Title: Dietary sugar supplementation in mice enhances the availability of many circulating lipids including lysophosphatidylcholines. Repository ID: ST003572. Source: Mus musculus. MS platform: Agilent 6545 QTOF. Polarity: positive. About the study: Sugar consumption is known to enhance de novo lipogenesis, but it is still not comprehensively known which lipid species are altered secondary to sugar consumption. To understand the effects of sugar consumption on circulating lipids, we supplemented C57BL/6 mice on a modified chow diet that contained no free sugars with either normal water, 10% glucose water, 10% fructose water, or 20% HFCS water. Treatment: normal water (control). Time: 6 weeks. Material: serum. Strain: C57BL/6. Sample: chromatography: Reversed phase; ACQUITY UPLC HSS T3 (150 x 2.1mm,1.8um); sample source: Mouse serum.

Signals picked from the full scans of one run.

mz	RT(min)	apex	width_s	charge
575.5	14.92	1.1e3	5	-
780.6	14.92	5.5e2	8	-
852.6	14.92	9.6e2	6	1
857.5	14.92	9.1e2	7	1
835.5	14.93	6.1e2	6	-
879.5	14.93	3.9e2	4	-
457.3	14.93	2.9e2	3	-
907.5	14.94	5.5e2	6	1
576.5	14.94	4.3e2	5	-
444.4	14.94	3.8e2	7	-
536.5	14.95	1.4e3	6	1
730.5	14.95	6.0e2	11	-
435.4	14.95	4.2e2	5	-
805.6	14.95	3.9e2	5	-
469.4	14.96	1.0e3	8	1
754.6	14.96	7.9e2	6	1
625.5	14.96	6.0e2	7	-
885.6	14.96	2.9e2	4	-
902.6	14.97	5.9e2	7	-
654.4	14.97	3.0e2	3	-
697.5	14.97	9.8e2	6	1
675.4	14.97	6.9e2	6	-
711.5	14.97	6.2e2	6	1
716.4	14.97	4.2e2	9	-
690.6	14.97	4.0e2	5	-
445.4	14.97	3.3e2	5	-
804.6	14.98	7.7e2	9	-
781.6	14.98	5.1e2	10	-
653.4	14.99	6.1e2	6	-
689.6	15.01	6.6e2	8	-
283.3	15.01	6.5e2	9	-
691.4	15.01	5.2e2	6	-
440.4	15.05	3.2e2	6	-
304.3	15.06	1.7e3	5	1
793.6	15.08	4.0e2	7	-
792.6	15.11	8.0e2	9	-
883.5	15.11	4.5e2	2	-
286.9	15.11	3.8e2	13	-
660.5	15.11	3.0e2	6	-
878.6	15.11	2.7e2	2	-
449.4	15.16	4.1e2	16	-
283.3	15.17	6.4e2	9	-
1422.8	15.17	3.8e2	5	1
1401.8	15.17	3.3e2	2	-
778.5	15.21	6.9e2	18	-
892.5	15.22	3.5e2	27	-
748.5	15.23	2.8e2	4	-
660.5	15.24	3.0e2	6	-
736.6	15.25	4.1e2	21	-
716.4	15.25	3.1e2	22	-
779.5	15.26	3.7e2	9	-
484.4	15.26	2.8e2	13	-
531.4	15.27	6.6e2	5	-
632.5	15.27	4.3e2	6	-
704.5	15.27	2.8e2	12	-
554.4	15.27	2.7e2	4	-
625.5	15.28	4.5e2	5	-
902.6	15.28	4.3e2	4	-
284.3	15.28	3.8e2	24	-
828.6	15.29	1.0e3	8	1
618.5	15.29	9.2e2	5	1
885.6	15.29	3.4e2	4	-
803.5	15.30	8.9e2	7	1
553.4	15.30	7.8e2	5	-
907.5	15.30	4.4e2	5	1
978.5	15.30	3.4e2	4	-
758.6	15.31	6.3e2	15	-
734.6	15.32	6.2e2	6	-
528.4	15.33	3.9e2	21	-
634.5	15.33	3.9e2	6	-
832.6	15.33	3.0e2	5	-
569.4	15.35	1.5e3	6	1
936.6	15.35	3.0e2	8	-
283.3	15.36	7.3e2	27	-
634.5	15.36	6.0e2	4	-
700.4	15.36	2.8e2	3	-
332.3	15.36	1.2e3	7	1
564.4	15.36	9.7e2	5	1
585.4	15.36	6.0e2	5	-
660.5	15.36	3.3e2	25	-
447.3	15.37	4.9e2	27	-
616.5	15.40	5.2e2	42	-
513.3	15.45	3.4e2	2	-
422.4	15.45	5.2e2	6	-
896.5	15.45	2.7e2	3	-
872.5	15.48	4.1e2	7	1
768.6	15.48	3.7e2	7	-
895.5	15.48	3.6e2	4	-
890.6	15.48	3.5e2	4	-
704.5	15.48	2.8e2	3	-
980.5	15.50	3.1e2	4	-
558.3	15.50	3.1e2	3	-
543.4	15.51	8.2e2	6	1
805.6	15.51	8.2e2	5	-
607.5	15.51	6.8e2	5	-
565.5	15.51	3.4e2	5	-
464.4	15.53	6.8e2	6	-
486.4	15.53	6.3e2	6	1
552.5	15.53	3.1e2	4	-
892.5	15.54	2.7e2	6	-
551.5	15.56	7.0e2	6	-
227.0	15.58	2.8e2	8	-
708.5	15.65	2.6e2	4	-
445.4	15.66	5.9e2	14	-
430.4	15.67	3.5e2	14	-
779.5	15.68	3.1e2	6	-
704.6	15.69	1.8e3	2	-
637.5	15.70	4.6e2	7	-
740.6	15.70	4.1e2	5	-
528.4	15.70	3.2e2	14	-
936.6	15.70	2.9e2	3	-
758.6	15.70	4.2e2	10	-
484.4	15.70	3.0e2	10	-
744.6	15.71	1.5e3	9	1
766.5	15.71	5.0e2	13	-
901.5	15.72	3.4e2	3	-
793.5	15.73	4.1e2	4	-
778.5	15.74	6.3e2	9	-
939.0	15.75	6.3e2	10	-
888.5	15.77	7.1e2	12	-
933.5	15.77	4.3e2	6	-
716.4	15.77	4.0e2	25	-
777.6	15.77	3.9e2	4	-
777.1	15.77	3.8e2	3	-
816.6	15.77	2.8e2	3	-
847.5	15.78	4.9e2	10	-
864.6	15.79	1.1e3	9	1
1027.5	15.79	8.5e2	12	-
850.6	15.79	7.2e2	8	-
794.6	15.79	3.7e2	9	-
911.6	15.79	3.7e2	4	-
928.6	15.79	9.0e2	5	1
818.6	15.79	7.1e2	6	-
1260.8	15.79	3.7e2	6	-
1273.8	15.79	3.4e2	5	1
1180.3	15.79	2.9e2	2	-
893.5	15.79	2.8e2	4	-
781.6	15.79	2.7e2	4	-
818.1	15.80	1.2e3	7	1
1331.3	15.80	5.2e2	6	-
1319.8	15.80	3.8e2	5	-
1220.8	15.80	3.0e2	3	-
651.5	15.81	5.8e2	4	-
1330.8	15.81	5.5e2	7	1
1624.1	15.81	3.8e2	3	-
1221.3	15.81	3.2e2	4	-
1005.5	15.82	1.3e3	11	1
1634.6	15.82	1.1e3	5	1
928.0	15.82	4.4e2	10	-
1624.6	15.82	4.1e2	4	-
817.6	15.83	9.8e2	7	-
184.1	15.83	6.5e2	8	-
1274.3	15.83	4.3e2	6	-
1341.8	15.83	4.2e2	7	-
1265.3	15.83	4.1e2	4	-
1330.3	15.83	3.9e2	6	-
927.5	15.84	7.5e2	9	1
1233.3	15.84	6.4e2	6	-
1265.8	15.84	4.9e2	5	-
1342.3	15.84	4.6e2	5	-
1261.3	15.84	4.2e2	5	-
851.6	15.84	3.6e2	8	-
776.6	15.84	3.7e2	4	-
890.5	15.84	3.6e2	10	-
889.5	15.84	3.2e2	4	-
964.5	15.85	6.9e2	13	1
318.3	15.85	6.4e2	6	-
660.5	15.85	3.2e2	5	-
784.6	15.86	3.6e2	6	-
1026.5	15.87	1.5e3	12	-
706.5	15.87	5.9e2	12	-
938.5	15.87	5.0e2	11	-
1028.5	15.87	3.2e2	5	-
771.6	15.88	4.5e2	11	-
981.5	15.88	3.3e2	5	-
886.5	15.89	1.3e3	13	1
1048.5	15.89	8.1e2	14	1
552.5	15.89	1.3e3	6	1
465.4	15.89	1.3e3	5	1
566.5	15.91	6.1e2	5	-
487.4	15.93	6.1e2	6	-
764.6	15.93	3.6e2	6	-
445.4	15.94	1.0e3	7	1
842.1	15.94	5.5e2	7	-
841.6	15.94	4.3e2	8	-
850.3	15.94	4.2e2	4	-
871.5	15.94	4.2e2	7	-
852.7	15.95	4.4e2	9	-
202.9	15.95	3.6e2	5	-
738.6	15.96	1.2e3	6	1
199.0	15.96	5.6e2	12	-
851.3	15.96	4.1e2	3	-
616.5	15.96	4.1e2	32	-
1031.5	15.96	3.3e2	4	-
242.9	15.97	8.0e2	10	-
716.6	15.97	4.8e2	7	-
772.5	15.97	4.3e2	7	-
716.4	15.97	3.6e2	13	-
842.6	15.97	2.8e2	4	-
672.4	15.97	2.7e2	5	-
805.6	15.98	5.5e2	7	-
939.5	15.99	8.2e2	8	1
870.5	15.99	7.2e2	7	-
1052.5	15.99	4.3e2	6	-
1074.5	15.99	2.8e2	3	-
922.6	16.00	9.7e2	7	1
1030.5	16.00	6.1e2	6	-
794.6	16.01	3.4e2	3	-
748.5	16.01	2.7e2	5	-
484.4	16.02	4.0e2	39	-
220.9	16.03	7.9e2	11	-
264.9	16.03	4.3e2	8	-
524.6	16.03	3.2e2	9	-
908.6	16.03	3.0e2	6	-
936.6	16.03	2.9e2	5	-
660.5	16.04	3.3e2	10	-
440.4	16.04	2.9e2	5	-
1107.5	16.07	5.6e2	3	-
999.5	16.07	5.3e2	4	-
864.6	16.07	3.7e2	2	-
791.5	16.07	3.5e2	2	-
1129.5	16.07	3.2e2	2	-
729.6	16.08	1.2e3	5	1
1085.5	16.08	5.4e2	8	-
429.4	16.08	1.3e3	11	-
770.6	16.08	1.0e3	6	1
284.3	16.08	3.0e2	12	-
501.4	16.08	2.7e2	4	-
925.5	16.10	1.1e3	6	1
625.6	16.10	4.0e2	12	-
757.6	16.10	3.3e2	3	-
430.4	16.11	3.6e2	19	-
753.6	16.13	3.7e2	4	-
851.6	16.13	5.7e2	7	1
1671.1	16.13	3.6e2	3	-
858.6	16.14	8.9e2	8	-
1669.1	16.15	6.3e2	5	-
184.1	16.16	1.0e3	7	-
859.6	16.17	5.8e2	8	-
660.5	16.17	4.2e2	4	-
1691.1	16.17	4.1e2	3	1
1546.1	16.17	3.9e2	4	1
566.5	16.17	3.8e2	4	-
1589.1	16.17	3.6e2	5	-
704.5	16.17	3.2e2	14	-
767.6	16.18	5.0e2	5	-
767.5	16.18	3.4e2	6	-
826.6	16.18	1.2e3	6	1
623.5	16.18	3.7e2	4	-
840.6	16.19	1.5e3	8	1
786.5	16.20	1.4e3	6	1
1196.3	16.20	6.2e2	5	-
1590.1	16.20	4.4e2	14	1
1259.8	16.20	3.2e2	3	-
794.1	16.21	7.5e2	6	-
1586.1	16.21	7.2e2	5	1
385.3	16.22	8.8e2	6	-
1195.8	16.22	7.1e2	4	1
1195.3	16.22	4.3e2	4	-
891.5	16.22	2.9e2	8	-
862.5	16.24	7.3e2	6	-
940.5	16.24	4.5e2	5	-
1024.5	16.24	4.0e2	3	-
528.4	16.24	4.0e2	46	-
980.5	16.25	1.4e3	7	1
818.1	16.25	6.1e2	5	-
890.5	16.26	8.3e2	7	-
817.6	16.26	7.3e2	5	1
1002.5	16.26	6.6e2	7	-
660.5	16.26	2.8e2	7	-
864.5	16.27	4.6e2	13	-
863.5	16.27	4.5e2	6	-
705.6	16.27	4.4e2	6	-
907.5	16.27	4.0e2	4	-
716.4	16.27	3.4e2	12	-
885.5	16.28	1.5e3	4	1
880.6	16.28	1.4e3	5	1
846.5	16.28	6.6e2	8	1
898.6	16.28	5.7e2	5	-
220.9	16.28	5.1e2	5	-
522.6	16.28	4.8e2	8	-
915.5	16.28	4.6e2	5	-
1006.5	16.28	3.0e2	4	-
673.6	16.28	2.9e2	2	-
863.6	16.28	1.1e3	6	1
332.3	16.28	6.5e2	6	-
723.6	16.29	5.6e2	3	-
842.5	16.29	3.5e2	12	-
793.1	16.30	1.2e3	3	-
523.6	16.30	2.9e2	3	-
820.6	16.31	1.6e3	9	-
791.5	16.31	9.6e2	6	-
806.1	16.31	7.0e2	8	-
1562.1	16.32	6.3e2	5	1
794.6	16.32	3.8e2	8	-
1591.1	16.32	2.4e2	2	-
1184.3	16.33	6.2e2	9	-
1171.8	16.33	6.1e2	7	1
1171.3	16.33	5.4e2	5	-
1589.1	16.33	5.3e2	8	-
682.6	16.33	5.0e2	5	-
760.5	16.33	4.9e2	40	-
702.6	16.33	3.6e2	5	-
1566.1	16.34	1.6e3	5	1
1184.8	16.34	8.5e2	6	1
1185.3	16.34	8.3e2	6	-
748.5	16.34	5.5e2	17	1
722.5	16.34	5.5e2	8	-
1259.3	16.34	4.0e2	7	-
1160.8	16.35	1.7e3	8	-
1480.1	16.35	5.4e2	6	1
1258.8	16.36	6.2e2	9	1
799.5	16.36	3.2e2	4	-
1581.1	16.36	3.2e2	6	-
1606.1	16.36	3.0e2	5	-
1190.3	16.36	2.8e2	3	-
683.6	16.36	2.8e2	3	-
1527.6	16.37	3.5e2	5	1
778.0	16.37	4.6e2	6	-
777.5	16.37	4.4e2	7	-
1538.6	16.38	1.6e3	6	1
1528.1	16.38	4.8e2	5	-
1563.6	16.38	3.4e2	7	1
184.1	16.39	1.7e3	8	-
782.1	16.39	1.0e3	11	-
1149.3	16.39	1.0e3	5	-
1148.3	16.39	6.7e2	6	-
1193.8	16.39	6.2e2	8	1
1247.8	16.39	4.2e2	7	-
1247.3	16.39	4.1e2	3	1
1161.8	16.39	3.8e2	3	-
1581.6	16.39	3.3e2	3	-
1607.1	16.39	3.0e2	5	-
1572.6	16.39	2.8e2	4	-
812.0	16.39	2.7e2	4	-
1148.8	16.40	9.2e2	7	1
1202.8	16.40	3.9e2	7	-
1188.3	16.40	3.7e2	6	1
803.6	16.40	3.6e2	9	-
836.6	16.40	3.2e2	5	-
1227.8	16.40	2.9e2	6	-
1202.3	16.41	6.3e2	7	-
1270.3	16.41	3.7e2	8	-
1258.3	16.42	4.4e2	8	-
1193.3	16.42	5.4e2	8	1
1188.8	16.42	4.3e2	6	-
958.5	16.42	3.7e2	10	-
979.5	16.43	6.0e2	16	-
1201.8	16.43	5.3e2	8	-
891.0	16.43	3.6e2	10	-
1428.9	16.44	3.6e2	4	1
1451.8	16.44	2.7e2	4	-
838.5	16.45	1.2e3	15	1
916.5	16.45	6.7e2	12	-
879.5	16.45	4.3e2	14	-
890.5	16.45	4.0e2	9	-
978.5	16.46	1.3e3	13	-
957.5	16.46	1.0e3	13	-
798.5	16.46	8.1e2	14	-
880.0	16.46	5.2e2	7	-
812.6	16.47	7.4e2	14	-
1000.5	16.48	5.1e2	11	-
917.5	16.48	4.3e2	9	-
764.6	16.49	3.0e2	2	-
783.1	16.51	2.6e2	3	-
764.6	16.52	4.7e2	5	-
874.6	16.53	1.1e3	8	-
332.3	16.53	5.5e2	8	-
283.3	16.54	1.1e3	3	-
893.5	16.55	3.2e2	8	-
762.5	16.56	1.0e3	7	1
1172.8	16.56	6.4e2	10	-
875.6	16.56	5.5e2	9	-
1543.2	16.56	5.4e2	10	-
842.6	16.56	5.4e2	4	1
982.5	16.56	5.0e2	20	-
716.4	16.56	4.0e2	11	-
660.5	16.56	3.7e2	8	-
721.6	16.56	3.5e2	6	-
908.6	16.56	2.9e2	6	-
678.6	16.57	1.3e3	2	-
802.6	16.57	8.6e2	4	1
1185.9	16.57	5.7e2	2	-
824.6	16.57	5.5e2	10	-
1172.3	16.57	5.3e2	6	1
828.6	16.57	4.0e2	5	-
891.5	16.57	1.0e3	11	-
794.1	16.57	1.0e3	12	-
280.3	16.57	9.7e2	11	-
843.6	16.57	8.7e2	6	1
864.5	16.57	6.9e2	14	-
1185.3	16.57	3.9e2	3	1
842.6	16.58	1.7e3	6	1
502.4	16.58	1.2e3	5	1
704.5	16.58	1.2e3	6	1
890.6	16.58	1.1e3	3	-
159.0	16.58	9.4e2	9	-
720.6	16.58	7.5e2	7	-
753.6	16.58	7.3e2	7	1
710.5	16.58	4.6e2	6	-
